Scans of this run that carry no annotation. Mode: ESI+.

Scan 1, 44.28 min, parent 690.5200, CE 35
strong (>30%): 578.8532 627.0196 635.8778 645.8218 650.5652 661.9016 672.0749 673.2237 676.6018 677.9658
medium (5-30%): 440.5015 520.0558 541.5057 624.2210 626.2263 647.3461 662.7749 681.6374

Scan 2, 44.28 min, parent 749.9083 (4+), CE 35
strong (>30%): 1959.9342 1969.7428 1971.8651 1988.1732 1997.5701 1999.8134
medium (5-30%): 1821.1917 1902.0341 1934.8121 1940.8246 1943.8372 1967.0919 1968.6066 1974.4960 1982.6039 1986.9290 1993.1819 1994.4100

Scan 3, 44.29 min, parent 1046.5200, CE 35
strong (>30%): 822.5715 975.6655 979.6039 988.4045 989.6382 996.9302 1001.4277 1005.7118 1017.0874 1018.2825 1028.4038
medium (5-30%): 615.5753 823.6764 846.1235 907.9038 987.5664 1011.5088 1029.6116

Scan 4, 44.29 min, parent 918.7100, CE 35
strong (>30%): 376.0748 425.0032 624.4052 680.9052 790.4843 890.4423 891.9592 897.1619 898.7906 901.5040 907.6585
medium (5-30%): 441.1232 690.9902 789.6964 859.5181 900.3251 902.4556 909.1423

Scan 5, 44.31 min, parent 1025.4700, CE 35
strong (>30%): 825.6516 931.4507 1007.6992 1016.5923
medium (5-30%): 647.0842 650.5792 724.2936 783.6342 828.6050 909.4982 924.5593 979.3345
weak (<5%): 721.3530

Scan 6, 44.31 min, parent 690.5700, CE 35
strong (>30%): 454.3136 649.6505 651.6305 662.2256 671.9669 675.8105 677.7758 678.3945 681.1187
medium (5-30%): 506.3931 616.4803 618.5585 624.4985 652.4943 655.1013 670.1292 673.0652 676.9008

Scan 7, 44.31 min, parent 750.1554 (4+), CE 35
strong (>30%): 1966.6628 1999.6732
medium (5-30%): 1832.0514 1899.6718 1901.8378 1918.3087 1925.7694 1933.9838 1935.0055 1943.5858 1947.0502 1953.7621 1954.7098 1956.7504 1975.8724 1983.7291 1993.1429
weak (<5%): 1938.6627

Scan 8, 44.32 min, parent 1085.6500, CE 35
strong (>30%): 987.2458 1036.4615 1051.1128
medium (5-30%): 428.4350 440.2538 616.5271 644.2224 806.6431 831.2631 859.8352 892.6923 951.3865 1000.7860 1003.0962 1004.2461 1067.6199
weak (<5%): 891.2668

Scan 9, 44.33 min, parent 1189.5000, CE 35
strong (>30%): 856.7008 1114.7067 1119.6506 1134.6755 1142.8623 1157.0090 1158.7075 1160.0004
medium (5-30%): 456.1469 491.9405 679.4633 1001.6908 1016.7504 1060.1941 1142.1581 1148.3734 1171.6257 1174.2917

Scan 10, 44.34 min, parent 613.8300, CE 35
strong (>30%): 336.9548 479.4609 514.2964 526.2826 548.2899 559.3081 573.4258 577.5932 592.0102 593.0493 595.1113 599.4991 602.0419
medium (5-30%): 389.3020 444.1763 493.3323 494.9695 604.1425

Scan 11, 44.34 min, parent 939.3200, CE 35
strong (>30%): 819.5441 820.3436
medium (5-30%): 852.4418 856.6259 857.3465 858.0019 880.5715 881.4548 891.4636 914.1328 915.5186 921.0167 922.5755 923.6752
weak (<5%): 790.5683 813.6202 842.7237 894.6265

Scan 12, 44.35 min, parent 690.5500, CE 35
strong (>30%): 619.4230 654.0978 656.4864 672.2369 673.5642 675.1124 677.9817 681.0550
medium (5-30%): 313.3038 426.3553 430.9755 453.9535 592.3824 614.1423 658.1876 661.4384 662.1799 670.2054

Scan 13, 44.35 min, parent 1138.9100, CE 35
strong (>30%): 552.1445 783.4503 989.9924 1019.5070 1067.9087 1120.6304
medium (5-30%): 427.2606 671.5396 834.7183 1094.7496

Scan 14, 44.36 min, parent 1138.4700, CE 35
strong (>30%): 539.1587 759.4904 837.8888 893.4628 920.4618 970.7855 1032.3804 1040.4675 1065.4149 1104.8567 1109.5608
medium (5-30%): 554.5515 884.3832 894.8071 913.6467 941.6741 974.6534 1038.4608

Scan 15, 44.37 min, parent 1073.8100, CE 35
strong (>30%): 883.7286 1059.0859
medium (5-30%): 367.4068 633.5519 660.6432 911.5737 915.8865 976.1410 1055.7729

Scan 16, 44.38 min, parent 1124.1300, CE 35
strong (>30%): 536.3267 1015.0688 1084.6589 1106.5409
medium (5-30%): 434.6548 626.6040 633.2582 822.2986 872.3219 879.6699 893.2816 924.2811 950.2728 1008.2391 1035.8064 1066.6536 1075.9791 1096.9275

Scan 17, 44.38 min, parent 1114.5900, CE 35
strong (>30%): 357.9808 486.0911 506.1881 554.6360 576.0977 704.2944 856.2096 978.1162 1069.4753 1086.9218 1088.6805 1093.4679 1105.3755
medium (5-30%): 607.3047 969.7198 1038.6062 1048.7770

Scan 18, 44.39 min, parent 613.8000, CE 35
strong (>30%): 377.7821 484.2706 493.2629 561.1774 565.4371 589.3006 592.2180 594.4317 601.5455 603.4445
medium (5-30%): 237.1336 479.8915 510.9451 542.2343 550.0825 553.5242 573.2136 597.4537

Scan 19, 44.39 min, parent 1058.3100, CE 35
strong (>30%): 666.4313 732.4313 929.5038 1022.5051 1030.1991 1040.4520 1047.7076
medium (5-30%): 493.4035 634.5769 799.6403 831.5565 832.4084 833.7611 848.8682 936.5305 945.4751 956.5935 1041.5011

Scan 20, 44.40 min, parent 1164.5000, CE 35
strong (>30%): 380.1935 466.0435 664.6300 708.4585 808.9664 839.4917 922.1068 936.6920 969.1311 991.6908 1009.0380 1048.5154 1080.3357 1086.4667 1119.9028 1130.2422 1135.6594 1145.6672

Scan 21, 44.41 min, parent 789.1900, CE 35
strong (>30%): 354.1482 653.2180 717.1418 745.3012 779.5212
medium (5-30%): 351.2981 436.2460 503.1760 543.1334 551.5941 554.0418 562.6425 563.7105 587.1710 636.4778 643.4037 659.2520 772.3932

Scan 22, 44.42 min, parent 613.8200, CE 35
strong (>30%): 559.6863 592.3082 595.3710 598.0924 599.1634 602.5168
medium (5-30%): 268.3090 356.1731 389.3115 461.3524 486.3214 493.4570 514.5541 534.2730 581.5432 590.8958 596.2664 604.5732

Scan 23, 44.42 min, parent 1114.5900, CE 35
strong (>30%): 523.5058 568.9026 635.5385 828.5981 876.6204 935.6536 1006.2815 1033.0074 1060.4457
medium (5-30%): 355.4138 612.5548 750.7434 1015.5618

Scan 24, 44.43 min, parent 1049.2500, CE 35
strong (>30%): 676.5581 689.3180 711.2259 736.4985 799.9672 852.1893 1014.6481 1017.7478 1021.7009 1032.4158 1034.6261
medium (5-30%): 339.3617 694.9988 755.3011 827.4097 922.4192 1030.5791 1031.5741

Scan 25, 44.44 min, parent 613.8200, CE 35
strong (>30%): 250.8700 307.3691 333.3729 512.2053 519.0665 566.9007 580.8008 593.3956 595.1915 600.0386 601.6008 604.5438 606.0214
medium (5-30%): 342.1707 487.7836 559.2284 596.3594 603.7559

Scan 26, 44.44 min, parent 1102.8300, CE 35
strong (>30%): 387.3271 971.5398 989.6338 1053.9740 1057.9783 1058.7250 1084.8654
medium (5-30%): 388.4435 500.2422 565.2462 763.4620 842.9746 899.7422 988.1932 1061.1458 1070.2267 1074.1818 1085.9581

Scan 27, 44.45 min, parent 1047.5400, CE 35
strong (>30%): 683.0126 930.5909 937.5480 1002.9773 1003.8997 1021.8633
medium (5-30%): 408.3513 425.4196 481.1048 521.2251 690.4973 694.6904 712.2583 743.2866 824.7063 950.2025 963.1451 1012.7852

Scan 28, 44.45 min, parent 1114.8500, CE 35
strong (>30%): 852.0198 884.1556 950.8898 996.7947 1026.7764 1038.8710 1058.7444 1069.2659 1096.8480
medium (5-30%): 635.5129 747.7896 798.6858 839.5768 907.3323 962.7955 965.4995 968.5040 1009.4133

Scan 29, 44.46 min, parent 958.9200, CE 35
strong (>30%): 358.2408 842.3901 923.7636 928.6875 931.3425 934.7659 936.2258 941.9155
medium (5-30%): 583.4388 620.7252 690.0925 738.6358 769.6021 793.1371 796.3705 856.8382 858.4500 942.7011

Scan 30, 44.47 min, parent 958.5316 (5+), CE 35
strong (>30%): 935.6433 991.7271 993.7542 1003.0830 1054.7538 1093.8416 1169.4131 1218.7090 1283.7390 1902.1224 1941.2528 1953.8464 1975.9216 1983.5328 1987.7076
medium (5-30%): 826.5557 914.2691 1108.4121

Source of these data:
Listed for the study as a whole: food metagenome, blank sample
Mass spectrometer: LTQ-FT (Thermo Fisher Scientific)
Sample: food: Bread; organism: food metagenome
Title: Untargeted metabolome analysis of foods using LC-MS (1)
